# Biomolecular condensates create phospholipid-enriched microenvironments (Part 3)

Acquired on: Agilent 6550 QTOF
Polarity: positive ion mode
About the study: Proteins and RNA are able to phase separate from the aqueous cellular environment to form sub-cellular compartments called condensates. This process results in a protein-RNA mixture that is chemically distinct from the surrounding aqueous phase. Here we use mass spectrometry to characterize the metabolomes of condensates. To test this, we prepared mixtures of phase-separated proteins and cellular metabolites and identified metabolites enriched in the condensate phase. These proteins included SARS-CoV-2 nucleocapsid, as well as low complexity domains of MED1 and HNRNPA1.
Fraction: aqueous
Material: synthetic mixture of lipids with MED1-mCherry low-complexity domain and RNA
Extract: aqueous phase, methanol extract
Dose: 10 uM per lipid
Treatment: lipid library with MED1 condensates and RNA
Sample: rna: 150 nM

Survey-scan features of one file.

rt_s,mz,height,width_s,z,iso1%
1084,313.064,7.3e3,74,-,-
1084,307.300,6.5e3,72,-,-
1084,598.955,4.6e3,66,-,-
1084,295.152,4.4e3,11,-,-
1084,202.991,3.6e3,63,-,-
1084,106.996,3.4e3,63,-,-
1084,326.939,3.0e3,68,-,-
1084,254.935,2.7e3,41,-,-
1084,385.132,2.6e3,14,-,-
1084,182.970,2.5e3,27,-,-
1084,300.223,2.4e3,48,-,-
1084,339.250,1.9e3,6,-,-
1085,187.999,2.0e4,68,-,-
1085,105.996,1.6e4,70,-,-
1085,128.954,1.3e4,68,-,-
1085,366.997,1.2e4,54,-,-
1085,153.063,7.2e3,122,-,-
1085,455.063,5.6e3,60,-,-
1085,356.153,5.2e3,88,-,-
1085,443.001,3.0e3,54,-,-
1085,217.105,2.9e3,5,-,-
1085,239.089,2.4e3,32,-,-
1086,76.997,1.8e4,91,-,-
1086,62.981,1.0e4,72,-,-
1086,463.168,5.3e3,62,-,-
1086,292.960,5.3e3,55,-,-
1086,254.983,4.3e3,61,-,-
1086,314.239,3.9e3,61,-,-
1086,162.941,3.5e3,75,-,-
1086,468.971,3.3e3,44,-,-
1086,519.155,3.1e3,60,-,-
1086,613.004,2.9e3,33,-,-
1086,413.156,2.0e3,13,-,-
1087,395.042,2.2e4,75,-,-
1087,237.144,8.1e3,23,-,-
1087,271.003,7.3e3,52,-,-
1087,559.048,5.9e3,51,-,-
1087,382.169,5.1e3,82,-,-
1087,341.271,4.4e3,31,-,-
1087,404.011,3.9e3,62,-,-
1087,346.172,2.9e3,71,-,-
1087,360.906,2.8e3,59,-,-
1087,554.992,2.6e3,71,-,-
1087,343.294,2.3e3,43,-,-
1087,353.082,2.3e3,16,-,-
1087,421.334,2.2e3,9,-,-
1087,207.136,1.9e3,11,-,-
1087,87.982,1.8e3,8,-,-
1088,159.001,1.4e4,70,-,-
1088,477.045,1.2e4,59,-,-
1088,501.006,8.5e3,69,-,-
1088,761.044,8.4e3,82,-,-
1088,486.927,2.6e3,34,-,-
1088,516.011,2.3e3,27,-,-
1088,386.257,2.3e3,18,-,-
1088,308.278,2.2e3,8,-,-
1089,323.007,5.9e3,57,-,-
1089,576.973,4.8e3,81,-,-
1089,256.999,4.1e3,75,-,-
1089,479.163,3.9e3,63,-,-
1089,296.207,3.6e3,9,-,-
1089,339.222,3.6e3,8,-,-
1089,217.107,3.1e3,14,-,-
1089,369.301,2.7e3,12,-,-
1089,264.243,2.6e3,32,-,-
1089,546.998,2.1e3,15,-,-
1089,658.921,2.0e3,10,-,-
1089,319.188,1.8e3,9,-,-
1090,425.289,1.8e4,127,-,-
1090,493.040,4.0e3,78,-,-
1090,464.890,2.5e3,49,-,-
1090,204.124,2.4e3,9,-,-
1090,344.901,2.0e3,8,-,-
1091,177.014,2.8e4,98,-,-
1091,218.937,2.7e4,98,-,-
1091,712.412,2.3e3,6,-,-
1092,261.111,9.8e3,143,-,-
1092,429.186,9.3e3,85,1,26
1092,387.075,8.0e3,88,-,-
1092,189.000,5.1e3,56,-,-
1092,219.936,4.2e3,82,-,-
1092,382.887,3.3e3,74,-,-
1092,641.051,3.2e3,48,-,-
1092,280.203,2.2e3,12,-,-
1092,232.064,2.2e3,29,-,-
1092,250.186,2.2e3,20,-,-
1093,300.885,7.0e3,93,-,-
1093,207.100,3.3e3,111,-,-
1093,287.236,3.0e3,8,-,-
1093,575.043,2.6e3,41,-,-
1093,287.124,2.6e3,11,-,-
1093,289.214,2.5e3,46,-,-
1093,331.024,2.5e3,10,-,-
1093,205.046,2.5e3,64,-,-
1093,345.238,2.3e3,14,-,-
1094,338.065,2.7e4,131,-,-
1094,381.165,2.1e4,92,-,-
1094,709.114,5.6e3,119,-,-
1094,339.156,5.1e3,67,-,-
1094,404.923,5.0e3,59,-,-
1094,245.078,3.4e3,66,-,-
1094,382.942,2.7e3,45,-,-
1094,367.261,2.5e3,7,-,-
1094,231.093,2.3e3,25,-,-
1094,478.048,2.1e3,22,-,-
1094,339.002,1.9e3,9,-,-
1094,141.065,1.8e3,8,-,-
1095,397.160,1.3e4,84,1,24
1095,300.939,5.4e3,74,-,-
1095,341.020,5.3e3,57,-,-
1095,753.078,4.4e3,87,-,-
1095,393.297,3.9e3,113,-,-
1095,336.078,2.8e3,53,-,-
1095,365.262,2.8e3,5,-,-
1095,342.198,2.2e3,12,-,-
1095,386.261,2.1e3,11,-,-
1095,413.337,2.0e3,8,-,-
1096,222.962,4.9e3,64,-,-
1096,469.078,3.9e3,65,-,-
1096,375.215,3.8e3,110,-,-
1096,339.038,3.3e3,84,-,-
1096,195.066,3.0e3,70,-,-
1096,262.113,2.1e3,5,-,-
1097,140.959,2.0e4,84,-,-
1097,231.061,1.8e4,107,-,-
1097,327.253,1.2e4,156,-,-
1097,636.942,2.3e3,51,-,-
1098,717.080,1.3e4,131,-,-
1098,285.206,1.3e4,164,1,25
1098,731.096,4.7e3,104,-,-
1098,386.969,3.6e3,52,-,-
1098,775.060,3.2e3,80,-,-
1098,182.970,2.7e3,27,-,-
1098,257.076,2.3e3,15,-,-
1098,123.081,1.8e3,14,-,-
1099,154.975,8.1e3,69,-,-
1099,711.408,4.0e3,108,-,-
1099,278.145,3.9e3,58,-,-
1099,164.104,2.4e3,13,-,-
1099,357.310,2.0e3,4,-,-
1099,658.923,2.0e3,10,-,-
1100,289.141,1.1e4,132,-,-
1100,184.969,7.7e3,82,-,-
1100,783.026,7.3e3,84,-,-
1100,88.978,6.3e3,85,-,-
1100,217.082,3.8e3,113,-,-
1100,341.241,2.8e3,14,-,-
1100,438.156,2.6e3,30,-,-
1100,451.316,2.3e3,9,-,-
1101,355.150,2.4e4,101,-,-
1101,332.185,1.2e4,143,-,-
1101,251.127,5.9e3,129,-,-
1101,396.045,3.6e3,76,-,-
1101,319.261,3.0e3,107,-,-
1102,373.060,4.5e4,103,-,-
1102,299.222,9.0e3,58,-,-
1102,232.952,8.2e3,84,-,-
1102,319.225,3.8e3,113,-,-
1102,451.168,2.8e3,56,-,-
1102,148.983,2.5e3,46,-,-
1102,462.362,2.4e3,11,-,-
1102,308.280,2.4e3,7,-,-
1102,127.076,2.2e3,11,-,-
1102,319.186,2.1e3,14,-,-
1103,297.240,1.0e4,141,-,-
1103,240.919,8.4e3,78,-,-
1103,364.182,3.7e3,75,-,-
1103,314.243,3.2e3,12,-,-
1103,271.196,3.1e3,8,-,-
1103,286.236,2.2e3,13,-,-
1103,451.231,2.1e3,10,-,-
1104,244.934,1.2e4,107,-,-
1104,471.058,3.8e3,100,-,-
1104,220.935,3.0e3,64,-,-
1104,271.199,2.9e3,14,-,-
1104,294.952,2.8e3,14,-,-
1104,399.316,2.5e3,47,-,-
1104,201.112,2.3e3,15,-,-
1104,363.321,2.3e3,8,-,-
1105,374.063,6.0e3,102,-,-
1105,297.206,3.3e3,12,-,-
1105,195.064,2.9e3,7,-,-
1105,287.124,2.5e3,23,-,-
1105,435.033,1.9e3,8,-,-
1106,301.142,3.8e4,130,-,-
1106,140.068,7.9e3,79,-,-
1106,275.126,4.4e3,83,-,-
1106,289.250,3.2e3,5,-,-
1106,365.264,2.7e3,9,-,-
1106,290.146,2.5e3,57,-,-
1106,175.112,1.9e3,10,-,-
1107,341.269,4.6e3,14,-,-
1107,275.164,3.6e3,14,-,-
1107,261.184,1.8e3,9,-,-
1107,430.190,1.7e3,7,-,-
1108,349.271,3.7e3,110,-,-
1108,740.063,3.5e3,106,-,-
1108,266.915,3.4e3,78,-,-
1108,231.134,2.3e3,14,-,-
1108,286.206,2.1e3,5,-,-
1108,182.079,1.9e3,8,-,-
1109,291.230,6.4e3,122,-,-
1109,292.160,5.9e3,78,-,-
1109,288.157,3.8e3,107,-,-
1109,305.208,3.3e3,107,-,-
1109,300.225,2.2e3,12,-,-
1109,230.178,2.2e3,12,-,-
1109,397.339,2.0e3,10,-,-
1110,263.199,6.1e3,113,-,-
1110,680.422,5.6e3,116,-,-
1110,259.198,3.9e3,38,-,-
1110,328.254,3.4e3,79,-,-
1110,155.107,3.0e3,24,-,-
1110,370.169,2.8e3,4,-,-
1110,353.082,2.7e3,10,-,-
1110,331.260,2.5e3,12,-,-
1110,231.095,2.1e3,12,-,-
1111,233.079,8.3e3,124,-,-
1111,343.257,3.7e3,58,-,-
1111,181.123,2.0e3,9,-,-
1112,300.166,1.9e4,134,-,-
1112,255.194,4.8e3,127,-,-
1112,253.178,4.2e3,77,-,-
1112,323.154,2.6e3,10,-,-
1112,243.167,2.2e3,19,-,-
1112,137.096,2.0e3,7,-,-
1113,313.236,1.4e4,168,-,-
1113,687.132,6.2e3,131,-,-
1113,281.137,5.6e3,114,-,-
1113,223.131,4.6e3,7,-,-
1113,195.065,3.9e3,12,-,-
1113,263.126,3.7e3,87,-,-
1113,292.920,3.6e3,66,-,-
1113,198.984,3.1e3,33,-,-
1113,386.261,2.6e3,20,-,-
1114,335.128,6.4e3,106,-,-
1114,349.233,3.2e3,82,-,-
1114,181.085,3.0e3,28,-,-
1114,345.238,2.5e3,8,-,-
1114,353.170,2.2e3,24,-,-
1114,218.140,2.1e3,11,-,-
1115,308.154,7.4e3,114,-,-
1115,195.102,6.2e3,89,-,-
1115,278.146,4.4e3,31,-,-
1115,323.218,4.1e3,106,-,-
1115,361.197,2.9e3,103,-,-
1115,297.170,1.9e3,13,-,-
1116,81.031,1.5e4,125,-,-
1116,305.173,8.9e3,108,-,-
1116,302.147,7.9e3,127,-,-
1116,289.106,3.8e3,87,-,-
1116,257.952,2.3e3,11,-,-
1116,361.021,2.3e3,6,-,-
1117,321.204,3.9e3,90,-,-
1117,141.065,3.3e3,32,-,-
1117,153.091,3.1e3,113,-,-
1117,285.108,3.0e3,89,-,-
1117,239.089,2.7e3,29,-,-
1117,179.070,2.6e3,21,-,-
1117,371.194,2.4e3,8,-,-
1117,451.230,2.2e3,18,-,-
1117,357.310,2.1e3,17,-,-
1118,258.949,6.4e3,95,-,-
1118,199.174,5.2e3,31,-,-
1118,285.132,2.9e3,35,-,-
1118,275.198,2.4e3,41,-,-
1118,207.137,2.0e3,5,-,-
1119,331.188,1.6e4,109,-,-
1119,281.173,7.9e3,134,-,-
1119,321.240,5.9e3,110,-,-
1119,336.928,4.4e3,87,-,-
1119,285.239,4.1e3,11,-,-
1119,229.144,3.9e3,20,-,-
1119,259.165,3.8e3,56,-,-
1119,319.152,2.4e3,25,-,-
1119,309.278,2.2e3,24,-,-
1119,154.049,2.1e3,16,-,-
1120,106.086,2.1e4,32,-,-
1120,248.134,2.0e4,128,-,-
1120,352.081,1.1e4,129,-,-
1120,349.191,1.0e4,136,-,-
1120,278.903,9.2e3,114,-,-
1120,122.096,7.0e3,137,-,-
1120,385.303,3.5e3,36,-,-
1120,306.176,2.2e3,8,-,-
1120,341.308,2.1e3,11,-,-
1121,345.167,1.1e4,137,-,-
1121,419.241,7.1e3,111,-,-
1121,281.209,4.7e3,88,-,-
1121,303.156,4.2e3,111,-,-
1121,243.937,3.3e3,71,-,-
1121,357.203,3.2e3,110,-,-
1121,233.189,2.5e3,20,-,-
1121,365.254,2.4e3,9,-,-
1121,264.245,2.4e3,9,-,-
1122,249.145,5.5e3,79,-,-
1122,305.247,4.7e3,71,-,-
1122,270.212,2.9e3,105,-,-
1122,336.079,2.0e3,10,-,-
1123,241.179,5.1e3,122,-,-
1123,211.095,4.9e3,49,-,-
1123,227.128,3.5e3,61,-,-
1123,349.306,3.5e3,96,-,-
1123,286.208,3.4e3,32,-,-
1123,323.256,3.3e3,108,-,-
1123,353.082,2.7e3,7,-,-
1123,266.180,2.7e3,11,-,-
1123,181.122,2.5e3,7,-,-
1123,344.217,2.4e3,8,-,-
1123,658.963,2.1e3,12,-,-
1124,679.418,1.3e4,116,-,-
1124,263.163,4.6e3,113,-,-
1124,88.075,3.8e3,33,-,-
1124,280.206,2.9e3,34,-,-
1124,243.170,2.0e3,9,-,-
1125,299.224,7.4e3,35,-,-
1125,355.292,5.2e3,83,-,-
1125,301.213,5.1e3,123,-,-
1125,259.202,4.7e3,15,-,-
1125,210.193,4.0e3,66,-,-
1125,232.155,3.7e3,45,-,-
1125,451.317,3.1e3,35,-,-
1125,373.269,2.2e3,13,-,-
1126,341.273,4.5e3,23,-,-
1126,213.112,3.7e3,76,-,-
1126,271.200,3.3e3,21,-,-
1126,321.207,2.8e3,11,-,-
1126,339.289,2.6e3,16,-,-
1126,179.106,2.2e3,10,-,-
1126,191.143,2.2e3,9,-,-
1127,291.157,2.2e4,105,-,-
1127,363.178,1.4e4,143,-,-
1127,331.152,8.0e3,90,-,-
1127,357.128,5.6e3,44,-,-
1127,304.900,5.3e3,80,-,-
1127,287.233,4.2e3,19,-,-
1128,176.139,1.0e4,81,-,-
1128,261.242,5.6e3,54,-,-
1128,264.196,4.9e3,82,-,-
1128,261.145,4.1e3,108,-,-
1128,391.210,4.0e3,59,-,-
1128,201.112,3.5e3,17,-,-
1128,399.319,3.2e3,37,-,-
1128,275.236,3.2e3,13,-,-
1128,211.170,2.9e3,23,-,-
1128,319.186,2.6e3,16,-,-
1128,748.483,2.5e3,30,-,-
1128,401.301,2.1e3,7,-,-
1129,273.178,4.4e3,89,-,-
1129,345.201,3.6e3,53,-,-
1129,354.238,3.4e3,113,-,-
1129,261.222,3.2e3,20,-,-
1129,250.186,3.0e3,44,-,-
1129,245.079,2.2e3,12,-,-
1130,317.172,2.3e4,78,-,-
1130,365.094,1.4e4,167,-,-
1130,715.489,9.0e3,86,1,47
1130,289.175,3.3e3,73,-,-
1130,257.114,3.3e3,19,-,-
1130,363.287,2.7e3,89,-,-
1130,331.024,2.4e3,9,-,-
1130,154.048,2.1e3,6,-,-
1131,209.079,1.3e4,115,-,-
1131,273.218,4.7e3,61,-,-
1131,275.164,4.1e3,9,-,-
1131,385.301,3.4e3,14,-,-
1131,303.228,2.9e3,54,-,-
1131,323.154,2.4e3,10,-,-
1131,268.162,2.4e3,11,-,-
1131,312.990,2.0e3,13,-,-
1132,279.202,1.4e4,229,-,-
1132,307.299,8.1e3,13,-,-
1132,367.259,4.1e3,10,-,-
1132,297.278,3.7e3,69,-,-
1132,318.915,3.3e3,84,-,-
1132,199.133,3.3e3,45,-,-
1132,197.118,3.0e3,24,-,-
1132,321.274,2.9e3,69,-,-
1132,361.162,2.7e3,85,-,-
1132,295.261,2.6e3,22,-,-
1132,252.128,2.3e3,11,-,-
1132,657.361,2.3e3,14,-,-
1133,277.144,2.0e4,132,-,-
1133,280.162,6.6e3,98,-,-
1133,305.246,4.0e3,18,-,-
1133,253.109,3.3e3,9,-,-
1133,487.303,2.7e3,36,-,-
1133,266.181,2.3e3,9,-,-
1133,297.170,2.3e3,16,-,-
1134,318.176,5.2e3,47,-,-
1134,203.143,3.1e3,44,-,-
1134,327.290,2.6e3,10,-,-
1134,305.269,2.6e3,11,-,-
1135,322.915,6.9e3,114,-,-
1135,223.128,6.6e3,44,-,-
1135,365.193,3.5e3,74,-,-
1135,102.055,3.4e3,26,-,-
1135,314.239,3.4e3,35,-,-
1135,155.071,2.8e3,29,-,-
1135,301.250,2.6e3,13,-,-
